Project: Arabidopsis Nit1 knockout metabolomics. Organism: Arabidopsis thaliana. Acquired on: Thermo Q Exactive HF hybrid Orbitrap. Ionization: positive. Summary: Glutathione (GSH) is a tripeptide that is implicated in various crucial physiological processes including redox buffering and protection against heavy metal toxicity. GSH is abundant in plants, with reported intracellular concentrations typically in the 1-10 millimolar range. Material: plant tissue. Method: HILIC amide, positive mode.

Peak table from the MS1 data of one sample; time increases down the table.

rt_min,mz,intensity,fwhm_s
2.49,178.134,2.3e6,2
2.49,128.143,1.7e6,3
2.51,132.102,2.7e6,3
2.51,458.218,2.4e6,3
2.52,161.111,8.7e6,2
2.52,266.244,8.0e6,2
2.52,284.113,3.2e6,6
2.52,302.160,2.4e6,6
2.52,207.077,2.1e6,5
2.52,205.123,1.3e6,8
2.53,302.124,6.2e6,8
2.53,442.171,2.9e6,8
2.53,103.125,2.1e6,5
2.54,81.034,4.2e6,2
2.54,146.118,2.8e6,3
2.54,183.138,2.8e6,6
2.54,226.152,2.5e6,7
2.54,218.129,1.8e6,2
2.54,285.097,1.4e6,8
2.55,100.076,7.2e6,4
2.55,234.134,3.5e6,7
2.55,102.131,2.9e6,6
2.58,147.048,9.2e6,2
2.58,127.050,6.1e6,5
2.58,165.128,4.5e6,7
2.58,189.128,4.4e6,6
2.58,107.086,2.6e6,7
2.58,147.117,2.0e6,7
2.58,341.171,1.9e6,7
2.58,189.142,1.9e6,2
2.58,149.096,1.8e6,7
2.58,123.081,1.7e6,7
2.58,125.060,1.4e6,4
2.58,167.107,1.4e6,7
2.58,121.101,1.3e6,8
2.59,387.202,1.1e7,7
2.59,197.117,4.2e6,7
2.59,180.087,3.6e6,8
2.59,190.108,2.9e6,4
2.59,283.079,2.8e6,4
2.59,178.090,2.2e6,5
2.59,176.147,1.5e6,2
2.60,81.034,1.1e7,5
2.60,130.050,2.8e6,17
2.61,100.076,7.3e6,3
2.62,418.208,9.8e6,8
2.62,191.143,9.4e6,5
2.62,371.207,7.1e6,5
2.62,223.133,6.3e6,11
2.62,144.982,6.1e6,25
2.62,133.101,5.8e6,5
2.62,237.112,5.6e6,4
2.62,359.170,5.3e6,5
2.62,116.071,4.1e6,21
2.62,298.056,3.8e6,5
2.62,137.096,3.6e6,5
2.62,280.103,2.7e6,9
2.62,221.118,1.4e6,6
2.62,782.569,1.4e6,13
2.62,385.186,1.4e6,8
2.62,535.182,1.4e6,6
2.62,186.076,1.3e6,9
2.62,239.128,1.2e6,9
2.62,262.071,2.1e6,8
2.62,780.554,1.9e6,10
2.62,266.160,1.4e6,6
2.62,188.092,1.4e6,10
2.63,170.081,5.4e6,6
2.63,147.095,2.1e6,2
2.63,123.092,1.5e6,3
2.65,356.063,2.1e6,7
2.65,370.122,1.2e6,7
2.65,135.092,1.6e6,4
2.65,288.144,1.5e6,7
2.66,100.076,7.2e6,3
2.68,188.118,1.4e6,2
2.68,758.569,1.5e6,27
2.69,369.118,6.7e6,8
2.69,91.054,2.7e6,4
2.69,225.086,2.5e6,2
2.69,132.066,2.3e6,4
2.69,103.058,2.3e6,7
2.69,181.086,1.4e6,4
2.69,364.088,1.3e6,9
2.69,202.107,1.3e6,5
2.70,225.089,3.4e6,4
2.70,80.134,3.4e6,3
2.70,114.055,2.1e6,5
2.71,352.151,3.9e6,8
2.71,425.085,3.3e6,10
2.71,207.077,1.7e6,9
2.71,457.234,1.7e6,2
2.71,225.059,1.6e6,7
2.71,207.075,1.5e6,9
2.72,88.112,3.9e6,3
2.72,131.064,3.9e6,2
2.74,158.027,4.0e6,7
2.74,88.076,3.0e6,38
2.74,111.092,1.9e6,10
2.75,118.123,7.2e6,4
2.76,100.076,7.7e6,8
2.76,114.128,1.6e6,3
2.77,795.232,2.2e6,10
2.77,386.121,8.8e6,9
2.77,432.187,3.9e6,10
2.77,265.107,3.0e6,5
2.77,790.277,1.5e6,7
2.78,175.039,7.6e6,9
2.78,409.111,6.0e6,10
2.78,147.044,4.8e6,9
2.78,310.150,3.4e6,8
2.78,119.049,3.2e6,9
2.78,204.113,3.1e6,2
2.78,91.054,2.7e6,10
2.78,568.240,2.4e6,7
2.78,205.086,2.0e6,6
2.78,109.076,1.7e6,3
2.78,192.042,1.6e6,9
2.78,401.160,1.4e6,6
2.78,209.129,1.3e6,4
2.78,778.539,1.3e6,24
2.80,161.111,2.2e6,2
2.81,191.143,5.9e6,6
2.81,227.164,2.4e6,6
2.81,407.248,1.7e6,6
2.81,195.065,1.4e6,9
2.81,282.155,1.3e6,8
2.82,135.117,6.2e6,2
2.82,130.050,3.8e6,14
2.82,538.229,3.6e6,7
2.82,756.554,2.2e6,15
2.83,111.092,4.4e6,3
2.83,142.098,2.2e6,3
2.83,163.076,1.5e6,7
2.84,181.086,2.5e6,5
2.84,199.097,1.5e6,5
2.85,81.034,3.7e6,4
2.85,123.081,3.7e6,4
2.85,219.113,1.4e6,3
2.86,130.123,3.8e6,3
2.87,113.060,3.4e6,5
2.87,149.096,1.1e7,3
2.87,460.291,2.8e6,2
2.88,119.086,5.9e6,5
2.88,179.143,5.2e6,6
2.88,409.184,4.4e6,6
2.88,432.260,3.6e6,6
2.88,192.050,3.2e6,15
2.88,151.076,2.7e6,6
2.88,130.086,2.6e6,1
2.88,147.117,2.4e6,5
2.88,107.086,2.1e6,8
2.88,356.171,2.0e6,7
2.88,425.158,2.0e6,8
2.88,190.131,1.6e6,6
2.88,105.070,1.5e6,5
2.88,151.148,1.5e6,5
2.88,369.191,1.4e6,8
2.88,93.070,1.2e6,6
2.90,81.034,6.9e6,3
2.90,200.092,4.9e6,5
2.90,165.128,3.8e6,9
2.90,194.118,2.6e6,2
2.90,121.101,2.5e6,5
2.90,221.048,2.2e6,5
2.90,96.089,1.6e6,5
2.90,182.081,1.5e6,5
2.90,85.065,1.3e6,5
2.91,118.123,2.1e6,3
2.92,190.108,1.9e6,5
2.92,476.228,1.9e6,3
2.93,100.076,7.4e6,11
2.95,95.086,1.1e7,5
2.95,81.034,6.1e6,7
2.95,123.081,2.9e6,5
2.95,185.117,1.4e6,7
2.97,95.060,4.8e6,2
2.98,135.117,5.8e6,3
2.98,99.081,1.5e6,6
2.99,406.244,8.6e6,5
2.99,204.113,8.0e6,3
2.99,369.118,6.8e6,4
2.99,328.197,6.0e6,4
2.99,175.148,3.0e6,4
2.99,113.035,2.9e6,5
2.99,129.102,2.6e6,10
2.99,296.171,2.3e6,7
2.99,381.114,2.2e6,7
2.99,193.159,2.2e6,5
2.99,563.297,1.9e6,2
2.99,223.133,1.9e6,5
2.99,346.077,1.7e6,9
2.99,143.082,1.5e6,5
2.99,165.091,1.4e6,3
2.99,167.070,1.3e6,4
2.99,209.117,1.3e6,5
2.99,241.144,4.7e6,4
2.99,192.069,2.8e6,4
2.99,141.041,2.4e6,3
2.99,284.113,2.3e6,5
2.99,114.055,2.0e6,3
2.99,145.052,1.6e6,2
2.99,197.117,1.4e6,5
2.99,193.086,1.4e6,3
2.99,373.129,1.4e6,3
2.99,161.092,1.4e6,4
2.99,117.057,1.3e6,2
3.01,180.102,4.2e6,2
3.01,124.087,2.2e6,13
3.01,163.075,1.5e6,3
3.02,128.107,1.7e6,1
3.02,191.121,1.4e6,2
3.04,279.259,3.3e6,2
3.05,60.081,3.9e6,6
3.05,416.443,3.5e6,3
3.05,416.423,3.3e6,3
3.05,602.393,2.7e6,2
3.05,436.298,2.5e6,2
3.05,67.549,2.4e6,3
3.05,67.550,1.8e6,3
3.06,105.416,5.2e6,5
3.06,102.821,5.1e6,4
3.06,102.822,4.8e6,4
3.07,103.815,3.3e6,7
3.08,108.132,1.6e6,3
3.08,104.399,3.2e6,5
3.08,103.816,2.5e6,2
3.09,104.088,7.7e6,2
3.10,104.127,4.9e6,2
3.11,103.058,6.1e6,3
3.11,369.118,3.6e6,6
3.11,105.417,1.9e6,3
3.13,286.274,5.6e6,3
3.13,120.084,1.2e6,3
3.13,86.097,5.9e6,3
3.13,310.150,4.0e6,4
3.13,373.129,2.7e6,8
3.13,208.137,1.5e6,2
3.13,268.264,1.4e6,3
3.13,130.065,1.4e6,5
3.14,104.088,2.3e6,2
3.14,144.113,1.4e6,3
3.16,100.076,8.0e6,12
3.16,145.050,5.1e6,10
3.16,85.029,4.7e6,6
3.16,180.087,4.3e6,7
3.16,127.039,2.7e6,10
3.16,99.092,3.4e6,2
3.16,135.117,2.6e6,5
3.16,242.087,2.5e6,11
3.16,192.087,1.7e6,7
3.16,245.100,1.3e6,10
3.17,175.060,9.0e6,4
3.17,210.097,2.5e6,5
3.17,296.171,1.9e6,10
3.17,302.124,1.9e6,7
3.17,224.077,1.7e6,11
3.17,426.176,1.3e6,8
3.18,97.029,2.4e6,5
3.18,130.050,5.7e6,8
3.18,227.164,5.0e6,9
3.18,372.129,1.6e6,6
3.18,508.218,1.5e6,8
3.18,389.218,1.4e6,8
3.19,174.103,5.1e6,3
3.19,114.103,1.3e6,3
3.21,406.244,1.0e7,10
3.21,223.118,6.7e6,12
3.21,172.061,1.4e6,6
3.23,105.111,1.1e7,2
3.23,83.060,2.1e6,3
3.23,100.076,9.6e6,6
3.23,354.068,9.1e6,8
3.23,130.050,6.5e6,7
3.23,191.143,4.6e6,12
3.23,204.087,3.3e6,8
3.23,119.053,2.8e6,8
3.23,97.029,2.4e6,10
3.23,223.133,2.1e6,8
3.23,99.081,1.5e6,8
3.25,129.102,6.1e6,5
3.25,165.077,1.7e6,8
3.26,69.045,2.0e6,4
3.27,100.076,8.1e6,2
3.27,305.150,4.1e6,8
3.27,418.208,3.0e6,5
3.27,200.092,2.4e6,5
3.28,184.097,5.6e6,2
3.28,221.116,4.2e6,6
3.28,409.184,2.9e6,2
3.28,90.055,2.6e6,2
3.28,147.117,2.0e6,5
3.28,371.207,1.9e6,8
3.28,98.024,1.9e6,5
3.28,105.037,1.8e6,3
3.28,87.044,1.7e6,3
3.28,246.115,1.5e6,2
3.28,216.183,1.5e6,5
3.28,224.161,1.4e6,2
3.29,158.027,4.7e6,5
3.30,162.055,1.0e7,3
3.31,129.102,5.3e6,3
3.31,85.076,4.9e6,2
3.31,123.117,2.9e6,10
3.31,90.055,1.8e6,5
3.31,221.018,1.5e6,2
3.31,219.221,1.4e6,4
3.32,220.098,1.7e6,4
3.32,353.192,2.6e6,6
3.32,220.177,1.8e6,6
3.32,194.121,1.4e6,2
3.33,86.060,1.4e6,7
3.34,118.065,4.4e6,15
3.34,133.032,6.5e6,3
3.34,158.154,2.9e6,3
3.36,139.076,4.7e6,6
3.36,157.086,1.7e6,6
3.36,175.097,1.4e6,4
3.37,387.129,8.2e6,6
3.37,130.050,7.1e6,2
3.37,409.111,5.9e6,6
3.37,425.085,4.4e6,6
3.37,174.076,4.0e6,10
3.37,192.066,2.7e6,9
3.37,150.059,2.6e6,5
3.37,174.113,1.9e6,7
3.37,300.108,1.4e6,4
3.37,364.088,1.2e6,5
3.38,120.045,3.6e6,4
3.38,94.065,1.3e6,7
3.39,386.121,6.2e6,6
3.39,118.065,5.6e6,3
3.39,328.197,4.6e6,9
3.39,175.039,4.1e6,5
3.39,147.044,2.9e6,6
3.39,432.187,2.9e6,8
3.39,144.045,2.7e6,7
3.39,199.097,2.6e6,5
3.39,209.117,2.6e6,6
3.39,91.054,2.6e6,6
3.39,379.180,2.3e6,5
3.39,181.086,1.9e6,6
3.39,795.232,1.5e6,5
3.39,192.077,7.9e6,2
3.39,282.155,3.8e6,3
3.39,104.071,2.5e6,3
3.39,119.049,1.7e6,8
3.40,127.098,1.8e6,2
3.41,232.120,1.4e6,15
3.42,119.086,3.6e6,9
3.42,133.032,2.3e6,2
3.42,113.060,2.2e6,5
3.42,127.087,1.5e6,3
3.43,95.086,1.1e7,5
3.43,135.117,8.7e6,5
3.43,149.096,8.1e6,9
3.43,163.112,6.6e6,9
3.43,161.133,6.5e6,9
3.43,123.081,3.3e6,9
3.43,179.143,2.6e6,9
3.43,165.128,2.1e6,6
3.43,105.070,2.0e6,8
3.43,425.158,2.0e6,23
3.43,372.129,1.7e6,6
3.43,324.108,1.5e6,7
3.43,107.086,1.4e6,12
3.43,121.101,1.3e6,6
3.43,445.255,6.1e6,9
3.43,432.260,3.2e6,10
3.43,163.042,3.1e6,6
3.43,186.076,1.6e6,6
3.44,100.076,6.7e6,10
3.48,175.148,1.3e6,9
3.49,268.139,5.0e6,14
3.49,111.055,1.9e6,8
3.49,373.129,1.3e6,13
3.50,249.171,2.0e6,3
3.50,538.229,1.6e6,8
3.50,209.140,1.4e6,3
3.52,109.065,3.1e6,3
3.53,156.113,5.4e6,7
3.53,220.082,4.2e6,7
3.53,88.076,3.1e6,43
3.53,241.144,2.6e6,8
3.54,151.076,6.5e6,4
3.54,598.250,4.1e6,7
3.54,282.061,2.1e6,5
3.54,192.087,1.3e6,9
3.58,151.076,9.1e6,7
3.58,109.065,6.1e6,9
3.58,240.087,3.2e6,6
3.58,118.065,2.6e6,14
3.58,111.055,1.9e6,10
3.58,187.039,1.7e6,7
3.58,223.060,1.6e6,6
3.58,111.044,1.5e6,15
3.58,302.124,1.4e6,14
3.58,232.028,3.6e6,6
3.58,227.103,1.6e6,8
3.58,167.070,1.3e6,9
